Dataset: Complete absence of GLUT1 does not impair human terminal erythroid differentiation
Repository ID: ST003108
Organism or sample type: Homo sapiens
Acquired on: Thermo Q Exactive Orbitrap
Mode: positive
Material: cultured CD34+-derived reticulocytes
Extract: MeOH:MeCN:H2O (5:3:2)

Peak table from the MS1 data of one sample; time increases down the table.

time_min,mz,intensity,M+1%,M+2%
1.96,325.3210,5.2e4,-,-
1.96,195.1379,5.2e4,-,-
1.96,376.3053,5.1e4,-,-
1.96,277.2158,4.8e4,-,-
1.96,375.2113,3.6e4,-,-
1.96,155.1430,1.9e4,-,-
1.96,583.3235,1.7e4,-,-
1.96,530.3237,1.6e4,-,-
1.96,235.1301,1.5e4,-,-
1.96,773.5537,1.1e4,-,-
1.97,510.3550,2.4e5,26,-
1.97,281.0508,1.7e5,-,-
1.97,405.2842,1.2e5,-,-
1.97,299.0614,1.2e5,-,-
1.97,270.3152,1.1e5,-,-
1.97,322.0771,1.1e5,-,-
1.97,429.2481,7.7e4,-,-
1.97,387.2735,7.6e4,-,-
1.97,451.2297,7.2e4,-,-
1.97,339.0538,4.6e4,-,-
1.97,532.3370,4.2e4,30,-
1.97,282.0499,3.3e4,-,-
1.97,342.2776,2.5e4,-,-
1.97,934.6392,1.5e4,-,-
1.98,313.3209,1.3e5,-,-
1.98,342.3728,1.6e4,-,-
1.98,340.3573,1.3e4,-,-
1.98,316.3206,2.3e5,21,-
1.98,811.6672,1.5e5,-,-
1.98,267.2791,1.1e5,-,-
1.98,284.2944,7.2e4,-,-
1.98,163.9905,6.0e4,-,-
1.98,269.1280,5.6e4,-,-
1.98,780.5525,5.2e4,60,-
1.98,233.1146,4.5e4,-,-
1.98,731.6052,4.3e4,-,-
1.98,329.2697,3.7e4,40,-
1.98,240.2684,3.5e4,-,-
1.98,205.0170,3.1e4,-,-
1.98,809.6513,2.6e4,57,-
1.98,717.5242,2.5e4,-,-
1.98,103.0758,2.5e4,-,-
1.98,736.5749,2.4e4,-,-
1.98,819.5941,2.4e4,-,-
1.98,367.3356,2.4e4,-,-
1.98,702.2127,2.3e4,71,-
1.98,758.5679,2.1e4,-,-
1.98,225.1847,2.1e4,-,-
1.98,796.5466,2.1e4,55,-
1.98,723.5403,2.0e4,-,-
1.98,814.5572,2.0e4,-,-
1.98,422.2036,1.9e4,-,-
1.98,841.5740,1.8e4,-,-
1.98,407.7553,1.7e4,-,-
1.98,528.3081,1.5e4,-,-
1.98,787.6599,1.5e4,-,-
1.98,813.5475,1.5e4,-,-
1.98,113.1077,1.4e4,-,-
1.98,185.0766,1.2e4,-,-
1.99,193.1586,2.0e5,13,-
1.99,211.1691,1.9e5,-,-
1.99,91.0554,1.5e5,-,-
1.99,366.2635,1.4e5,-,-
1.99,175.1480,1.2e5,-,-
1.99,701.5583,1.2e5,39,-
1.99,69.0707,1.1e5,-,-
1.99,684.1633,1.0e5,43,-
1.99,400.2220,7.9e4,-,-
1.99,273.2532,7.7e4,-,-
1.99,614.1806,6.9e4,34,-
1.99,91.0537,6.2e4,-,-
1.99,774.5631,5.7e4,49,-
1.99,194.0811,5.5e4,-,-
1.99,813.6805,5.2e4,47,-
1.99,740.5212,5.2e4,56,-
1.99,266.1515,5.0e4,-,-
1.99,261.1095,4.9e4,-,-
1.99,785.6519,4.6e4,-,-
1.99,262.2527,4.4e4,-,-
1.99,212.2370,4.4e4,-,-
1.99,724.5250,4.4e4,56,-
1.99,163.0752,3.8e4,-,-
1.99,354.3181,3.6e4,-,-
1.99,397.3231,3.6e4,-,-
1.99,151.1481,3.3e4,-,-
1.99,268.2630,3.3e4,-,-
1.99,706.1454,3.1e4,-,-
1.99,269.2107,2.5e4,-,-
1.99,859.5853,2.3e4,-,-
1.99,669.1790,2.1e4,-,-
1.99,117.0913,1.9e4,-,-
1.99,674.1341,1.8e4,-,-
1.99,283.1173,1.8e4,-,-
1.99,229.1798,1.6e4,-,-
1.99,351.2139,1.5e4,-,-
1.99,757.6205,1.3e4,-,-
1.99,251.2004,1.2e4,-,-
2.00,398.3261,2.2e5,25,-
2.00,191.1276,1.3e5,-,-
2.00,73.0292,4.6e4,-,-
2.00,272.2945,4.1e4,-,-
2.00,503.2956,1.6e4,-,-
2.00,850.5791,1.1e4,-,-
2.00,327.3367,1.8e5,22,-
2.00,140.0818,1.5e5,-,-
2.00,386.3261,1.5e5,25,-
2.00,321.2873,9.3e4,-,-
2.00,179.0926,7.4e4,-,-
2.00,448.3417,6.5e4,-,-
2.00,122.0715,5.5e4,-,-
2.00,716.5212,5.2e4,-,-
2.00,279.2793,3.3e4,-,-
2.00,732.6103,2.0e4,-,-
2.00,167.1430,1.6e4,-,-
2.00,360.2289,1.5e4,-,-
2.00,775.6023,1.3e4,-,-
2.01,207.0322,2.4e5,-,-
2.01,255.1589,1.9e5,-,-
2.01,264.0900,1.4e5,-,-
2.01,836.5999,1.1e5,45,-
2.01,225.0428,1.1e5,-,-
2.01,263.0560,1.0e5,-,-
2.01,115.1121,9.2e4,-,-
2.01,812.6703,8.5e4,-,-
2.01,366.2400,3.8e4,-,-
2.01,249.1847,3.0e4,-,-
2.01,175.1118,2.9e4,-,-
2.01,786.6526,2.7e4,-,-
2.01,775.6368,2.0e4,-,-
2.01,703.5707,2.0e4,-,-
2.01,759.6361,1.7e4,-,-
2.02,298.3465,1.9e5,-,-
2.02,163.1117,1.8e5,-,-
2.02,279.0931,1.6e5,21,-
2.02,328.2114,1.1e5,-,-
2.02,270.2789,8.0e4,-,-
2.02,109.0652,7.2e4,-,-
2.02,355.3025,5.6e4,-,-
2.02,858.5820,4.5e4,-,-
2.02,636.4228,4.2e4,33,-
2.02,177.1636,3.8e4,-,-
2.02,253.1796,2.7e4,-,-
2.02,337.1618,1.8e4,-,-
2.02,313.2369,1.9e5,16,-
2.02,339.1539,1.7e5,17,-
2.02,161.0960,1.7e5,-,-
2.02,262.1435,1.6e5,-,-
2.02,412.3415,1.5e5,22,-
2.02,203.1065,1.2e5,-,-
2.02,450.3571,1.2e5,36,-
2.02,107.0495,8.4e4,-,-
2.02,346.3311,5.6e4,-,-
2.02,792.5512,3.6e4,-,-
2.02,840.5707,2.9e4,-,-
2.02,221.1171,2.7e4,-,-
2.02,774.5987,2.3e4,-,-
2.02,658.4044,1.7e4,-,-
2.02,239.2003,1.4e4,-,-
2.02,193.1224,1.3e4,-,-
2.02,494.3597,1.3e4,-,-
2.02,815.6949,1.2e4,-,-
2.03,259.1689,1.5e5,19,-
2.03,435.2138,1.2e5,25,-
2.03,442.3156,7.2e4,-,-
2.03,573.0309,5.8e4,-,-
2.03,395.2423,5.6e4,-,-
2.03,423.2345,5.5e4,-,-
2.03,571.0339,4.4e4,-,-
2.03,192.1381,3.7e4,-,-
2.03,219.1747,3.4e4,-,-
2.03,418.2794,3.1e4,-,-
2.03,477.1984,2.9e4,-,-
2.03,181.1221,2.8e4,-,-
2.03,309.1692,2.7e4,-,-
2.03,700.4512,2.1e4,-,-
2.03,149.0596,2.0e4,-,-
2.03,772.5833,1.6e4,-,-
2.04,422.3234,4.7e4,-,-
2.04,417.2242,3.9e4,-,-
2.04,125.0000,3.7e4,-,-
2.04,255.2316,2.5e4,-,-
2.05,734.5684,2.0e5,44,-
2.05,184.0732,1.9e5,-,-
2.05,198.1850,1.8e5,-,-
2.05,356.2425,1.2e5,20,-
2.05,255.1223,1.1e5,-,-
2.05,293.1741,1.0e5,16,-
2.05,314.3412,9.1e4,-,-
2.05,766.5370,7.5e4,50,-
2.05,237.1119,7.5e4,-,-
2.05,327.0076,6.9e4,-,-
2.05,349.1408,5.4e4,-,-
2.05,247.1302,5.3e4,-,-
2.05,209.1171,5.0e4,-,-
2.05,476.3728,4.7e4,-,-
2.05,299.1829,4.3e4,-,-
2.05,480.2125,4.1e4,-,-
2.05,594.4120,3.9e4,-,-
2.05,798.6330,3.4e4,38,-
2.05,381.3289,2.6e4,-,-
